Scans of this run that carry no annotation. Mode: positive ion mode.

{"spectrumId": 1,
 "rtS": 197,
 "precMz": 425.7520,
 "peaks": {"89.0594": 999, "133.0849": 511, "144.0776": 292, "166.0934": 384, "177.1124": 302, "210.1173": 448, "232.1311": 397, "254.1446": 261, "417.2407": 612, "417.7423": 282}}

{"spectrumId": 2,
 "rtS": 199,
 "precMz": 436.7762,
 "peaks": {"89.0590": 999, "133.0854": 781, "134.0874": 147, "144.0777": 156, "166.0896": 257, "177.1128": 490, "188.1020": 185, "210.1170": 199, "221.1409": 341, "435.2257": 320}}

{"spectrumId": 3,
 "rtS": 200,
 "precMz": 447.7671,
 "peaks": {"89.0588": 917, "133.0850": 999, "166.0895": 677, "177.1118": 718, "188.1050": 845, "233.1310": 286, "395.7315": 386, "439.2500": 654, "439.7455": 327, "447.7648": 472}}

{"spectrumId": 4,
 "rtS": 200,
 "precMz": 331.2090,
 "peaks": {"145.0078": 47, "174.0755": 45, "223.1130": 45, "227.2108": 64, "270.2395": 44, "272.8459": 62, "310.1743": 48, "315.8943": 64, "329.1952": 188, "331.2090": 999}}

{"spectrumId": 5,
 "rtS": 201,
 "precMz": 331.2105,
 "peaks": {"125.0198": 33, "176.0743": 35, "190.1234": 35, "232.0405": 40, "236.1073": 33, "261.0968": 37, "314.0940": 35, "314.1501": 41, "329.1964": 163, "331.2091": 999}}

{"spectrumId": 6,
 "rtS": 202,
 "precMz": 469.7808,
 "peaks": {"89.0593": 999, "133.0856": 894, "166.0909": 359, "177.1120": 572, "188.1058": 597, "210.1185": 303, "221.1379": 280, "254.1431": 379, "461.2685": 959, "461.7714": 498}}

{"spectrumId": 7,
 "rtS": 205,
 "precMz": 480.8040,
 "peaks": {"89.0578": 613, "133.0868": 999, "144.0776": 219, "155.0993": 199, "166.0904": 530, "177.1119": 528, "188.1013": 467, "221.1378": 219, "243.1534": 178, "479.2466": 754}}

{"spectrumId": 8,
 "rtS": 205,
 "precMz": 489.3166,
 "peaks": {"89.0584": 999, "133.0844": 504, "144.0781": 246, "166.0896": 239, "177.1087": 369, "188.1079": 233, "210.1166": 443, "221.1366": 258, "276.1483": 195, "483.2789": 264}}

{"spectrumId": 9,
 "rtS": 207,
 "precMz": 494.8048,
 "peaks": {"80.0540": 123, "87.0422": 195, "89.0586": 999, "102.0677": 204, "124.0810": 124, "133.0850": 932, "155.0997": 336, "177.1145": 715, "199.1278": 210, "221.1360": 274}}

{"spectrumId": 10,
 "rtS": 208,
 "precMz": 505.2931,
 "peaks": {"89.0592": 999, "133.0854": 836, "144.0766": 262, "166.0908": 569, "177.1124": 450, "188.1036": 524, "210.1167": 226, "221.1366": 220, "254.1426": 226, "276.1544": 140}}

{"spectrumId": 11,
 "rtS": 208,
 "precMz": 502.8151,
 "peaks": {"89.0592": 999, "133.0850": 865, "144.0774": 507, "166.0906": 336, "177.1120": 500, "188.1045": 344, "210.1156": 266, "221.1397": 214, "232.1308": 273, "501.2516": 193}}

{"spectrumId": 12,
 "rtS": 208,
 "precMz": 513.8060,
 "peaks": {"89.0587": 999, "133.0840": 601, "144.0764": 702, "166.0896": 537, "188.1037": 691, "210.1176": 428, "254.1446": 530, "502.8304": 330, "505.2953": 462, "511.1807": 654}}

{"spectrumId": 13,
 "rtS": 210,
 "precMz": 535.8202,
 "peaks": {"89.0593": 878, "133.0839": 999, "166.0909": 402, "188.1038": 537, "193.0502": 467, "221.1363": 321, "276.1526": 451, "527.3060": 639, "527.8092": 611, "535.8182": 753}}

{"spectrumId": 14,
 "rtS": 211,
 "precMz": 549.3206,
 "peaks": {"89.0592": 634, "133.0852": 999, "144.0777": 258, "166.0916": 298, "177.1126": 551, "188.1035": 341, "210.1180": 469, "221.1378": 300, "232.1277": 253, "549.3218": 176}}

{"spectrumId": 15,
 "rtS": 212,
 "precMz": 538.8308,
 "peaks": {"89.0584": 825, "102.0673": 185, "124.0811": 147, "133.0856": 999, "155.0993": 366, "177.1131": 699, "199.1253": 189, "221.1400": 196, "243.1510": 127, "265.1673": 106}}

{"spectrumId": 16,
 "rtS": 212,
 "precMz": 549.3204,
 "peaks": {"89.0584": 999, "133.0858": 798, "144.0764": 249, "166.0903": 348, "177.1105": 363, "188.1023": 355, "210.1194": 209, "221.1391": 366, "232.1311": 250, "254.1429": 169}}

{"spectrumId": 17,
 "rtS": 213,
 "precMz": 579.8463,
 "peaks": {"89.0582": 361, "133.0868": 451, "177.1124": 838, "188.1047": 348, "193.0485": 449, "237.0769": 340, "563.2660": 375, "571.3315": 789, "571.8331": 441, "579.8440": 999}}

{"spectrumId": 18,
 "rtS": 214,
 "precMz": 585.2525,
 "peaks": {"89.0566": 22, "251.0790": 23, "582.2598": 48, "582.3240": 999, "582.8281": 674, "583.3257": 266, "585.2535": 391}}

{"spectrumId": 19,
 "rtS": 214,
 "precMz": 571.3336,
 "peaks": {"89.0597": 999, "133.0854": 970, "166.0913": 251, "177.1141": 403, "188.1039": 290, "210.1183": 287, "221.1390": 163, "232.1278": 216, "254.1462": 314, "571.3381": 181}}

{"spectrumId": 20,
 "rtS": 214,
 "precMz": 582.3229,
 "peaks": {"89.0587": 114, "133.0851": 115, "193.0510": 111, "232.1299": 90, "571.3347": 149, "579.3138": 94, "579.8416": 162, "580.3117": 75, "580.3414": 99, "582.3235": 999}}

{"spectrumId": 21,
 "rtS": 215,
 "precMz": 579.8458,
 "peaks": {"80.0534": 118, "89.0586": 868, "102.0679": 116, "133.0859": 999, "177.1126": 551, "199.1245": 192, "221.1399": 220, "243.1514": 172, "571.3380": 124, "579.8532": 238}}

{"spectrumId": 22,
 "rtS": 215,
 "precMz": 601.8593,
 "peaks": {"89.0583": 774, "124.0832": 255, "133.0848": 446, "177.1128": 553, "232.1282": 293, "254.1421": 328, "590.8666": 265, "593.3503": 814, "593.8460": 458, "601.8549": 999}}

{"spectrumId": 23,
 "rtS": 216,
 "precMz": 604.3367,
 "peaks": {"89.0583": 81, "133.0846": 154, "177.1120": 54, "193.0473": 54, "276.1552": 54, "593.3475": 69, "593.8541": 58, "601.8541": 172, "602.3596": 224, "604.3376": 999}}

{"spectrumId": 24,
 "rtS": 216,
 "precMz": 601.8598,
 "peaks": {"87.0424": 325, "89.0592": 762, "133.0880": 779, "144.0783": 403, "177.1129": 520, "590.8640": 451, "593.3416": 854, "593.8420": 602, "599.8841": 353, "601.8545": 999}}

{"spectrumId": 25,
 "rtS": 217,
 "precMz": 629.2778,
 "peaks": {"89.0594": 54, "123.0020": 27, "317.1474": 28, "567.2065": 36, "579.2117": 34, "592.0965": 35, "626.3501": 999, "626.8523": 679, "627.3524": 342, "629.2802": 901}}

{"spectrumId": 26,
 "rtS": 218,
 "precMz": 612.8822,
 "peaks": {"87.0446": 246, "89.0582": 841, "133.0850": 999, "144.0787": 222, "166.0884": 313, "177.1107": 401, "188.1048": 267, "232.1266": 237, "254.1474": 241, "611.3323": 390}}

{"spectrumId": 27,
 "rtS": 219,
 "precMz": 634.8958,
 "peaks": {"89.0584": 550, "133.0854": 999, "134.0881": 127, "177.1115": 437, "188.1038": 204, "210.1198": 141, "221.1393": 437, "232.1331": 227, "633.3392": 604, "634.8998": 219}}

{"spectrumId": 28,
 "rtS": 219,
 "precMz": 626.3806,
 "peaks": {"89.0595": 221, "133.0849": 207, "155.0999": 59, "177.1117": 199, "199.1242": 67, "221.1381": 136, "243.1531": 70, "245.9366": 56, "623.0323": 999, "624.0391": 279}}

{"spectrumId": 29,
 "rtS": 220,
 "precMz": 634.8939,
 "peaks": {"89.0586": 973, "133.0855": 999, "166.0885": 294, "177.1109": 415, "188.1021": 357, "219.1253": 240, "232.1304": 290, "254.1451": 430, "295.6973": 252, "633.3393": 619}}

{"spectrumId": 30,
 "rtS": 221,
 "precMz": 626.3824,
 "peaks": {"89.0570": 90, "133.0846": 139, "177.1107": 97, "199.1224": 58, "221.1389": 66, "243.9371": 71, "541.0074": 108, "622.0289": 56, "623.0297": 999, "624.0317": 313}}

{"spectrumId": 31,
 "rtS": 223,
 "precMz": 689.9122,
 "peaks": {"89.0585": 452, "133.0856": 714, "221.1376": 377, "284.1376": 239, "678.9043": 223, "681.3956": 455, "681.8934": 190, "687.2781": 206, "687.4348": 279, "689.9079": 999}}

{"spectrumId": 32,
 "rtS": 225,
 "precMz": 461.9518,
 "peaks": {"87.0436": 68, "89.0583": 579, "102.0680": 342, "124.0816": 187, "133.0856": 999, "146.0939": 160, "155.0986": 378, "177.1115": 260, "199.1276": 99, "221.1364": 103}}

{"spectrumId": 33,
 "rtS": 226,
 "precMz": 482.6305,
 "peaks": {"89.0585": 999, "102.0682": 525, "133.0858": 997, "144.0772": 247, "155.0975": 249, "166.0899": 487, "177.1132": 626, "188.1047": 390, "199.1270": 394, "221.1392": 293}}

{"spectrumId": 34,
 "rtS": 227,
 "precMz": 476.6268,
 "peaks": {"80.0524": 116, "87.0451": 208, "89.0596": 999, "102.0677": 223, "124.0803": 232, "133.0846": 432, "146.0930": 237, "177.1120": 365, "188.1064": 107, "221.1387": 165}}

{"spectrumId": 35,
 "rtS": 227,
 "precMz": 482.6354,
 "peaks": {"89.0582": 473, "102.0694": 410, "117.0914": 311, "133.0843": 999, "144.0768": 341, "155.0978": 420, "166.0900": 284, "177.1140": 559, "188.1017": 251, "215.1354": 212}}

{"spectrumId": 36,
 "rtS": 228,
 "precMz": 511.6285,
 "peaks": {"87.0413": 226, "89.0610": 967, "133.0851": 999, "146.0942": 242, "166.0918": 484, "177.1161": 289, "188.1037": 367, "215.1275": 386, "221.1405": 296, "506.3046": 258}}

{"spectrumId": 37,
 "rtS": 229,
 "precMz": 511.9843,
 "peaks": {"89.0590": 999, "124.0812": 165, "133.0854": 716, "177.1136": 221, "199.1295": 227, "210.1151": 133, "221.1363": 234, "265.1615": 133, "393.2030": 107, "497.2880": 131}}

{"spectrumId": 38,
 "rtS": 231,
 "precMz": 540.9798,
 "peaks": {"89.0596": 618, "133.0889": 822, "144.0771": 268, "177.1123": 999, "188.1032": 369, "210.1156": 507, "215.1316": 230, "221.1408": 302, "232.1305": 479, "254.1502": 246}}

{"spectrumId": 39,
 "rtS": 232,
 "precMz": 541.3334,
 "peaks": {"89.0575": 469, "111.0726": 191, "124.0819": 194, "133.0858": 999, "155.1002": 197, "177.1122": 497, "188.1031": 260, "210.1178": 182, "232.1325": 363, "265.1636": 239}}

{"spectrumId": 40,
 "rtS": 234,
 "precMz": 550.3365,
 "peaks": {"89.0589": 532, "124.0802": 145, "133.0849": 999, "134.0901": 103, "177.1134": 261, "188.1068": 150, "199.1274": 100, "243.1526": 103, "265.1720": 161, "361.1984": 142}}

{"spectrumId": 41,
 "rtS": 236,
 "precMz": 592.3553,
 "peaks": {"87.0446": 404, "89.0584": 555, "102.0674": 273, "124.0818": 250, "133.0834": 999, "155.0998": 236, "177.1134": 632, "199.1252": 211, "221.1152": 185, "221.1393": 194}}

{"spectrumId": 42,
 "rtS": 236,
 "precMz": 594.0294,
 "peaks": {"87.0424": 164, "89.0588": 967, "102.0666": 152, "133.0854": 999, "155.0999": 439, "168.1076": 243, "177.1133": 726, "199.1240": 165, "243.1498": 155, "265.1602": 165}}

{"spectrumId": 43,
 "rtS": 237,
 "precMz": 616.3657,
 "peaks": {"89.0580": 412, "133.0820": 402, "177.1118": 388, "232.1318": 383, "243.9428": 582, "245.9349": 999, "247.9315": 838, "265.9413": 488, "477.9837": 473, "540.0086": 426}}

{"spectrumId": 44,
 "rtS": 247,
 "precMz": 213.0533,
 "peaks": {"108.9116": 38, "141.0722": 53, "144.0010": 47, "149.9465": 67, "157.0652": 45, "159.0230": 38, "169.0649": 53, "195.1152": 105, "207.1491": 57, "213.0561": 999}}

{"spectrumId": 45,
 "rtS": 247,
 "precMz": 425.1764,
 "peaks": {"163.1108": 202, "193.0857": 104, "214.1539": 128, "230.1962": 110, "283.1554": 104, "288.9814": 107, "365.1646": 189, "365.8264": 110, "367.1616": 165, "425.1758": 999}}

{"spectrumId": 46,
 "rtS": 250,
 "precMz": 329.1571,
 "peaks": {"139.1150": 100, "149.0331": 49, "172.0090": 47, "175.0193": 61, "211.0175": 53, "220.9180": 57, "287.2930": 49, "290.1037": 57, "304.1028": 49, "329.1571": 999}}

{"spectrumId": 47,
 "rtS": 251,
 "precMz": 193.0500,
 "peaks": {"96.9386": 61, "125.9638": 155, "129.0882": 55, "135.0413": 123, "149.0237": 191, "150.0261": 107, "167.9488": 58, "169.9730": 81, "193.0513": 999}}

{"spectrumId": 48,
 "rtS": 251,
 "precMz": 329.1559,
 "peaks": {"99.0816": 118, "129.0718": 65, "133.0840": 90, "175.0167": 75, "182.1180": 65, "250.1289": 68, "253.1090": 72, "264.8819": 96, "269.1085": 78, "329.1569": 999}}

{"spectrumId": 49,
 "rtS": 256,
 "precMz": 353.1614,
 "peaks": {"151.1151": 95, "235.1307": 259, "254.1429": 65, "287.9449": 125, "293.1296": 92, "314.8765": 56, "329.0604": 62, "331.0299": 86, "345.1552": 92, "353.1602": 999}}

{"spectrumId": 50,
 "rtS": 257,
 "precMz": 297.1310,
 "peaks": {"77.0069": 71, "86.0946": 49, "155.1050": 79, "187.1463": 63, "229.2273": 83, "237.1076": 147, "279.1832": 81, "295.1498": 152, "295.1904": 105, "297.1297": 999}}

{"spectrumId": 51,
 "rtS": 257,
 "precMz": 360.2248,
 "peaks": {"97.0657": 759, "109.0647": 797, "159.1225": 365, "171.1151": 509, "199.1405": 442, "285.1885": 548, "295.2032": 922, "313.2113": 461, "314.2221": 634, "360.2232": 999}}

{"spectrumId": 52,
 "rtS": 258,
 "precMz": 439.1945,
 "peaks": {"164.1060": 90, "213.1223": 90, "247.8351": 90, "295.1618": 87, "319.1549": 146, "349.1646": 99, "359.2264": 112, "379.1703": 127, "380.1715": 118, "439.1971": 999}}

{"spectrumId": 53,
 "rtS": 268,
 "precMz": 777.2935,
 "peaks": {"81.0310": 73, "117.9959": 75, "133.0870": 69, "317.2102": 100, "341.1146": 75, "430.1243": 71, "559.9847": 69, "735.0988": 69, "773.3607": 166, "777.2963": 999}}

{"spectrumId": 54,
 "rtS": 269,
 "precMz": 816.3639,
 "peaks": {"89.0606": 180, "133.0922": 239, "177.1133": 162, "341.0673": 301, "385.0969": 999, "429.1104": 200, "430.1237": 159, "467.3645": 149, "799.3542": 145, "816.3538": 591}}

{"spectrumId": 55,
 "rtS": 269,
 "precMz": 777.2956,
 "peaks": {"97.0688": 159, "167.0855": 123, "221.1407": 106, "329.1645": 116, "386.1002": 103, "403.2093": 120, "689.2524": 120, "719.0091": 113, "774.4834": 120, "777.2966": 999}}

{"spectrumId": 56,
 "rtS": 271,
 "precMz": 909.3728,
 "peaks": {"193.0475": 115, "325.1291": 93, "386.0933": 173, "430.1220": 85, "461.5018": 96, "633.2490": 109, "711.7410": 133, "886.4328": 88, "889.6111": 88, "909.3757": 999}}

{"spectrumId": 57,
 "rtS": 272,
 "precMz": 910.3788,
 "peaks": {"181.1053": 115, "255.1658": 112, "323.0592": 115, "387.0993": 185, "433.0084": 129, "694.2578": 115, "753.1906": 108, "838.7558": 147, "907.1147": 112, "910.3683": 999}}

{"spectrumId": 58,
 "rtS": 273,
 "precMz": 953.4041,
 "peaks": {"89.0590": 80, "243.8217": 91, "518.1368": 89, "732.3090": 80, "734.9592": 94, "737.2205": 86, "903.4171": 116, "918.0591": 94, "949.4518": 196, "953.3997": 999}}

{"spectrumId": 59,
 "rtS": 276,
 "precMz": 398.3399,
 "peaks": {"115.9632": 36, "157.0190": 45, "216.9501": 51, "271.9330": 34, "295.9853": 47, "335.9930": 45, "341.1209": 36, "367.9946": 44, "396.7527": 47, "398.3445": 999}}

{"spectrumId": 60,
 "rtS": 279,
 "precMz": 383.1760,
 "peaks": {"87.0398": 93, "121.1021": 206, "130.0786": 73, "261.1458": 234, "321.0244": 69, "321.1683": 520, "323.1422": 202, "341.1679": 83, "341.8729": 71, "381.1890": 999}}

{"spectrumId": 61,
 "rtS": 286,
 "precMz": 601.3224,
 "peaks": {"89.0601": 86, "133.0905": 102, "198.1222": 91, "210.1114": 91, "247.1329": 105, "287.1634": 94, "433.3212": 89, "598.2809": 105, "599.2632": 110, "601.3206": 999}}

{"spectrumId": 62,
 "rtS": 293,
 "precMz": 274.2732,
 "peaks": {"88.0625": 100, "124.0864": 75, "139.0717": 65, "160.1330": 55, "224.0959": 98, "247.8981": 88, "256.2360": 60, "256.2671": 60, "265.1458": 83, "274.2760": 999}}

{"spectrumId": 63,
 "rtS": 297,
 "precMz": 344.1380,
 "peaks": {"96.0195": 585, "163.0782": 975, "226.2145": 512, "240.2354": 975, "274.0466": 999, "284.2023": 487, "325.2404": 487, "327.3092": 463, "331.0232": 609, "342.2696": 512}}

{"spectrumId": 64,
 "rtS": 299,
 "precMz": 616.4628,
 "peaks": {"243.9380": 562, "245.9364": 599, "246.9251": 453, "247.9348": 572, "287.9486": 999, "331.9561": 624, "393.9764": 630, "475.9878": 505, "540.0096": 869, "616.4673": 588}}

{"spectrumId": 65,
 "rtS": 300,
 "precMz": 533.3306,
 "peaks": {"142.0798": 45, "213.1569": 45, "232.1417": 63, "344.1409": 59, "351.2257": 59, "435.1767": 41, "487.3123": 88, "489.3320": 41, "531.2999": 50, "533.3291": 999}}

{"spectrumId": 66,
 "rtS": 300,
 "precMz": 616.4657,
 "peaks": {"175.1326": 343, "243.9393": 365, "246.9238": 337, "247.9340": 337, "329.9593": 288, "331.9530": 328, "540.0040": 368, "558.0177": 374, "599.4346": 331, "616.4670": 999}}

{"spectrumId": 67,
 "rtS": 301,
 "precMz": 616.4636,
 "peaks": {"117.0935": 330, "267.9390": 336, "269.9343": 270, "287.9508": 306, "331.9535": 669, "455.9938": 303, "477.9826": 336, "540.0029": 599, "599.4394": 436, "616.4708": 999}}

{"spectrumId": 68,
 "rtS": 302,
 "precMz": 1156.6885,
 "peaks": {"212.1663": 291, "214.0794": 185, "443.2499": 325, "488.2742": 210, "538.3195": 246, "556.3286": 240, "601.3643": 349, "669.4210": 268, "945.5135": 279, "1156.6875": 999}}

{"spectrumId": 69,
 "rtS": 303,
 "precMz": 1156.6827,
 "peaks": {"212.1665": 194, "258.1180": 135, "425.2435": 313, "443.2488": 218, "538.3228": 318, "556.3384": 190, "669.4334": 184, "945.5247": 146, "946.5264": 299, "1156.6891": 999}}

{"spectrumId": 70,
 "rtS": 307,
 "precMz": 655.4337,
 "peaks": {"98.9829": 91, "147.1167": 89, "325.2533": 407, "326.2599": 155, "353.2505": 174, "371.2586": 999, "372.2614": 237, "389.2658": 488, "390.2732": 133, "655.4329": 173}}

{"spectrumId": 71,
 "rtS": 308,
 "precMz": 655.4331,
 "peaks": {"98.9837": 164, "325.2533": 497, "326.2562": 127, "335.2367": 83, "353.2478": 217, "371.2589": 999, "372.2616": 294, "389.2701": 529, "390.2708": 154, "655.4336": 120}}

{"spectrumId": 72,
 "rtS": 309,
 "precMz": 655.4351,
 "peaks": {"98.9848": 132, "147.1163": 152, "325.2539": 540, "326.2583": 131, "353.2465": 197, "371.2586": 999, "372.2629": 396, "389.2673": 713, "390.2746": 190, "655.4359": 182}}

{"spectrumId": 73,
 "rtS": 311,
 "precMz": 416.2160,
 "peaks": {"119.0851": 999, "120.0880": 139, "129.0538": 28, "133.0633": 23, "135.0789": 188, "147.0606": 31, "203.1429": 24, "237.1561": 28, "412.2137": 23, "414.2139": 24}}

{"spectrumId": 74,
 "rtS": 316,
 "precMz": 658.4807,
 "peaks": {"115.0720": 124, "117.0897": 999, "118.0934": 102, "133.0904": 89, "175.1322": 818, "233.1756": 294, "291.2192": 233, "343.1336": 97, "349.2572": 89, "631.5495": 81}}

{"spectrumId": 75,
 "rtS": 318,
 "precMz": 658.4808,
 "peaks": {"115.0762": 159, "117.0907": 999, "175.1322": 548, "233.1710": 355, "291.2141": 365, "335.1614": 123, "343.1395": 128, "349.2571": 112, "357.1409": 123, "655.3287": 94}}

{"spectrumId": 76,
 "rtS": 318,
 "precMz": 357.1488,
 "peaks": {"81.0280": 99, "131.0837": 67, "133.0599": 86, "203.1367": 76, "231.1118": 72, "289.2242": 72, "295.2000": 62, "332.2007": 97, "355.1181": 76, "357.1468": 999}}

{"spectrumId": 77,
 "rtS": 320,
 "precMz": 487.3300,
 "peaks": {"119.0835": 177, "173.1304": 117, "247.1711": 109, "419.1774": 215, "426.1389": 186, "426.1884": 109, "437.1829": 192, "444.1532": 126, "469.3307": 129, "487.3240": 999}}

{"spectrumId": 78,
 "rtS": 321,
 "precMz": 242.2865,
 "peaks": {"81.0682": 86, "85.1032": 141, "161.1317": 76, "179.0576": 60, "218.1269": 60, "225.1327": 45, "242.2826": 999}}

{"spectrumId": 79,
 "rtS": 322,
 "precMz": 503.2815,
 "peaks": {"119.0921": 89, "376.0767": 82, "400.2688": 72, "429.3453": 94, "457.2839": 140, "458.1678": 138, "473.0239": 111, "501.2751": 92, "501.3335": 75, "503.2842": 999}}

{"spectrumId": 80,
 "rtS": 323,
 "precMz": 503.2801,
 "peaks": {"85.0634": 88, "127.1120": 94, "247.1757": 102, "249.1899": 88, "285.9053": 91, "405.1533": 142, "417.1393": 150, "429.0979": 91, "457.2686": 121, "503.2828": 999}}

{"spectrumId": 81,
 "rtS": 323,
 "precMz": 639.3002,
 "peaks": {"122.1111": 101, "159.1124": 90, "286.1098": 96, "304.1718": 88, "345.2127": 124, "459.2228": 105, "519.2478": 257, "579.2816": 257, "581.2518": 96, "639.3057": 999}}

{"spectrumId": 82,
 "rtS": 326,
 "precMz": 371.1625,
 "peaks": {"132.0873": 68, "135.0145": 79, "163.1092": 82, "267.2148": 77, "346.2164": 122, "347.2170": 108, "355.2656": 145, "360.0066": 74, "369.3640": 79, "371.1648": 999}}

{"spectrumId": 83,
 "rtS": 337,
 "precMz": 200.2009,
 "peaks": {"130.1227": 80, "200.2010": 999}}

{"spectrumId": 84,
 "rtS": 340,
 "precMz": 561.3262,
 "peaks": {"201.1698": 79, "204.2050": 69, "209.1184": 69, "256.2379": 82, "380.2471": 79, "457.3077": 71, "512.8189": 100, "515.3301": 126, "559.3001": 77, "561.3289": 999}}

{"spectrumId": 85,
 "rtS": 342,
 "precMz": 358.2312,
 "peaks": {"81.0671": 199, "82.0743": 112, "95.0844": 144, "107.0833": 163, "121.1006": 163, "135.1142": 154, "177.1633": 999, "209.1309": 118, "237.1856": 282, "297.2103": 298}}

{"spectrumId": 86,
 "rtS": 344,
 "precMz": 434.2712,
 "peaks": {"93.0720": 144, "121.1012": 238, "135.1152": 126, "177.1645": 999, "237.1883": 138, "357.2263": 711, "358.2340": 132, "377.2064": 156, "377.2334": 170, "427.2188": 165}}

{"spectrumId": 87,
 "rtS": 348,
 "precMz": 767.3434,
 "peaks": {"337.2404": 102, "351.2396": 102, "357.2615": 105, "438.2761": 105, "527.2591": 178, "678.3566": 110, "707.3415": 110, "750.4305": 107, "756.9725": 105, "767.3512": 999}}

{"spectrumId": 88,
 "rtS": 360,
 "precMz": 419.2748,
 "peaks": {"97.0989": 72, "153.1280": 56, "179.0203": 56, "195.1748": 74, "284.1394": 52, "309.2272": 52, "403.2486": 58, "415.1904": 92, "417.2678": 58, "419.2804": 999}}

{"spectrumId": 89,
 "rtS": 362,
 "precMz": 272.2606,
 "peaks": {"85.0986": 47, "143.8179": 48, "144.0514": 48, "155.1042": 48, "171.1311": 73, "212.2426": 118, "230.2476": 444, "231.2477": 118, "254.2440": 149, "272.2613": 999}}

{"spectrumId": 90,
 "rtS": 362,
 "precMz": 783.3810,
 "peaks": {"231.2016": 100, "543.2888": 178, "544.3062": 118, "603.3079": 115, "618.5146": 102, "663.3306": 164, "719.3524": 138, "723.3557": 218, "779.3993": 160, "781.4034": 999}}

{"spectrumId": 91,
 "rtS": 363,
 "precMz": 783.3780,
 "peaks": {"343.2508": 102, "542.3012": 121, "601.3416": 139, "661.3574": 117, "721.3702": 117, "723.3637": 270, "724.3560": 151, "779.4056": 186, "781.3983": 837, "783.3786": 999}}

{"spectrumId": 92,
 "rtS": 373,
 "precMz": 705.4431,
 "peaks": {"89.0584": 291, "124.0810": 95, "133.0856": 452, "177.1133": 284, "221.1378": 174, "247.2058": 139, "291.2325": 161, "694.4346": 124, "702.9468": 999, "703.4469": 676}}

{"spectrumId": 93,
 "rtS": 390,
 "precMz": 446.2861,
 "peaks": {"89.0584": 93, "124.0787": 46, "133.0845": 104, "166.0894": 46, "177.1133": 71, "188.0987": 66, "351.1919": 54, "409.3330": 41, "443.8157": 46, "446.2880": 999}}

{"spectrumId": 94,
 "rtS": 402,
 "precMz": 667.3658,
 "peaks": {"427.2823": 98, "487.3082": 198, "547.3191": 197, "548.3293": 90, "607.3535": 317, "609.3442": 115, "663.4601": 137, "664.4738": 175, "665.3804": 395, "667.3673": 999}}

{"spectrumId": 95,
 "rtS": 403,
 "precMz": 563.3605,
 "peaks": {"89.0584": 89, "133.0870": 117, "177.1109": 150, "188.1033": 147, "552.3619": 93, "552.8792": 112, "560.8819": 91, "561.3311": 102, "561.3797": 100, "563.3615": 999}}

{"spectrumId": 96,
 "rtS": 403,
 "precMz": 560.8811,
 "peaks": {"89.0604": 435, "121.0977": 295, "166.0898": 440, "177.1127": 414, "210.1193": 282, "379.2834": 337, "461.7705": 269, "552.3725": 431, "552.8809": 320, "560.8862": 999}}

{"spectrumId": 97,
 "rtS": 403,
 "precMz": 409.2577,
 "peaks": {"89.0556": 47, "116.9532": 50, "171.1067": 56, "172.9941": 37, "189.1650": 45, "282.9926": 37, "349.2430": 139, "377.2593": 37, "378.3215": 36, "409.2583": 999}}

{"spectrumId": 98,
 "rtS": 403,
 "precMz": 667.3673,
 "peaks": {"427.2826": 70, "487.3079": 101, "547.3231": 156, "548.3240": 60, "605.3633": 70, "607.3471": 143, "608.3436": 64, "663.4604": 73, "665.3875": 292, "667.3684": 999}}

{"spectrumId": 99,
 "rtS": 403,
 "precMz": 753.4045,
 "peaks": {"157.1247": 102, "453.3001": 79, "633.3608": 131, "693.3872": 170, "694.3777": 98, "750.4870": 66, "750.5142": 70, "751.4244": 383, "751.5198": 457, "753.4024": 999}}

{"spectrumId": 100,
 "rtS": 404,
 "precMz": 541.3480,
 "peaks": {"89.0581": 193, "133.0840": 110, "134.0888": 46, "177.1096": 43, "232.1296": 37, "377.2043": 37, "439.7600": 66, "530.3622": 70, "538.8715": 104, "541.3443": 999}}

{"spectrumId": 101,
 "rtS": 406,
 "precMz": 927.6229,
 "peaks": {"133.0889": 35, "685.3940": 42, "745.4027": 38, "865.4496": 41, "923.4720": 43, "923.6739": 69, "924.5110": 81, "924.6580": 38, "925.4822": 370, "927.6245": 999}}

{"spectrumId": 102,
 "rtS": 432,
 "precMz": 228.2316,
 "peaks": {"85.0844": 47, "141.9567": 57, "147.0918": 65, "181.9517": 45, "186.9347": 149, "209.1930": 47, "210.2222": 41, "228.2336": 999}}

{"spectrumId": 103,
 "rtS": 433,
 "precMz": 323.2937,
 "peaks": {"81.0715": 61, "95.0838": 81, "101.0605": 119, "107.0807": 78, "136.1200": 58, "165.1648": 102, "321.2386": 58, "323.2963": 999}}

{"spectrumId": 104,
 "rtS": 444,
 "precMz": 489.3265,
 "peaks": {"133.0873": 120, "166.0911": 75, "232.1235": 91, "373.2029": 95, "403.7942": 80, "487.2968": 117, "487.3245": 205, "487.3674": 120, "487.8264": 151, "489.3238": 999}}

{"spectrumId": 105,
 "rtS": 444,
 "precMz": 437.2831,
 "peaks": {"89.0581": 63, "90.0602": 56, "97.1012": 90, "98.9834": 999, "116.9939": 75, "179.1287": 67, "283.2622": 102, "284.2654": 63, "376.2039": 60, "377.2698": 167}}

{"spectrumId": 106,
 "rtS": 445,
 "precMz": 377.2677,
 "peaks": {"113.0579": 65, "179.0896": 51, "195.1216": 55, "231.2131": 58, "239.1447": 47, "311.2755": 49, "335.2577": 53, "359.2469": 49, "375.2904": 88, "377.2694": 999}}

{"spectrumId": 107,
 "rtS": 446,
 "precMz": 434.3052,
 "peaks": {"98.9847": 999, "109.0992": 48, "116.9916": 91, "123.1211": 63, "188.1022": 49, "210.1163": 106, "295.2782": 88, "319.1982": 69, "377.2790": 72, "393.2001": 52}}

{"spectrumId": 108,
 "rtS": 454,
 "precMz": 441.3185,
 "peaks": {"131.0687": 32, "137.0968": 23, "145.1011": 23, "165.0814": 28, "227.2045": 32, "243.2108": 30, "336.3434": 26, "383.3116": 32, "438.5088": 49, "441.3199": 999}}

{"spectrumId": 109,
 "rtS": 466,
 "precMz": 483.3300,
 "peaks": {"87.0420": 166, "102.0672": 52, "111.0685": 50, "143.0686": 57, "222.0302": 55, "301.2955": 84, "368.9801": 68, "463.3679": 73, "481.3503": 164, "483.3286": 999}}

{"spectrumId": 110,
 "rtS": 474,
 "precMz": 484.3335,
 "peaks": {"113.0580": 103, "115.1131": 108, "144.0791": 91, "175.0984": 93, "175.1371": 96, "209.1680": 91, "256.2768": 91, "311.2961": 999, "312.2985": 357, "481.5474": 131}}

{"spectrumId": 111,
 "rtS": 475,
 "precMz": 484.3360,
 "peaks": {"89.0606": 309, "101.0977": 107, "115.1096": 165, "173.1551": 277, "280.2825": 107, "305.9627": 120, "311.2946": 999, "312.2986": 544, "313.3211": 133, "482.3535": 128}}

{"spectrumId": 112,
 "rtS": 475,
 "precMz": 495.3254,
 "peaks": {"80.0551": 79, "87.0416": 167, "89.0579": 183, "111.1194": 62, "133.0851": 139, "265.1649": 89, "311.2950": 845, "315.3041": 65, "373.3061": 69, "495.3249": 999}}

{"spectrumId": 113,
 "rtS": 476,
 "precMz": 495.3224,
 "peaks": {"89.0576": 148, "98.9851": 180, "99.1120": 94, "125.1251": 89, "144.0779": 103, "203.1227": 94, "311.2894": 488, "353.2213": 140, "493.3568": 140, "495.3227": 999}}

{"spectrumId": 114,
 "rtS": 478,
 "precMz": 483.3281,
 "peaks": {"85.0639": 64, "185.1312": 107, "189.1110": 54, "286.6987": 76, "288.8215": 83, "291.2208": 62, "313.2669": 59, "480.5422": 76, "481.2534": 92, "483.3320": 999}}

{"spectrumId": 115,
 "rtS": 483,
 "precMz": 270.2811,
 "peaks": {"81.0723": 48, "83.0845": 48, "140.0720": 33, "142.0721": 52, "217.2023": 43, "252.2702": 78, "270.2796": 999}}

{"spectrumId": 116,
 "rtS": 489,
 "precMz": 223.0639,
 "peaks": {"108.9636": 224, "155.9784": 310, "156.9842": 224, "159.9451": 344, "164.1410": 233, "182.9664": 258, "191.0013": 241, "200.9733": 456, "207.0296": 431, "223.0677": 999}}

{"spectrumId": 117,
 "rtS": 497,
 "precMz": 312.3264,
 "peaks": {"109.1040": 54, "111.1160": 77, "137.1166": 82, "157.1503": 68, "208.0502": 63, "249.0951": 68, "251.2023": 50, "270.2725": 61, "310.3246": 63, "312.3285": 999}}

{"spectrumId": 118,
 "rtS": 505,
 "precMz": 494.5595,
 "peaks": {"89.0623": 67, "98.9846": 434, "99.1153": 65, "109.0999": 72, "171.1406": 67, "267.1664": 118, "311.1793": 91, "317.3195": 84, "477.3866": 65, "494.5642": 999}}

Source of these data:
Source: Homo sapiens
MS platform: maXis
Study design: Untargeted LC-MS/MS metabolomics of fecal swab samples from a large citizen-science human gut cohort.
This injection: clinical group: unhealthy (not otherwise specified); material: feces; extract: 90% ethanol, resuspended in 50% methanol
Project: AmericanGut3K dataset
Keywords: Fecal
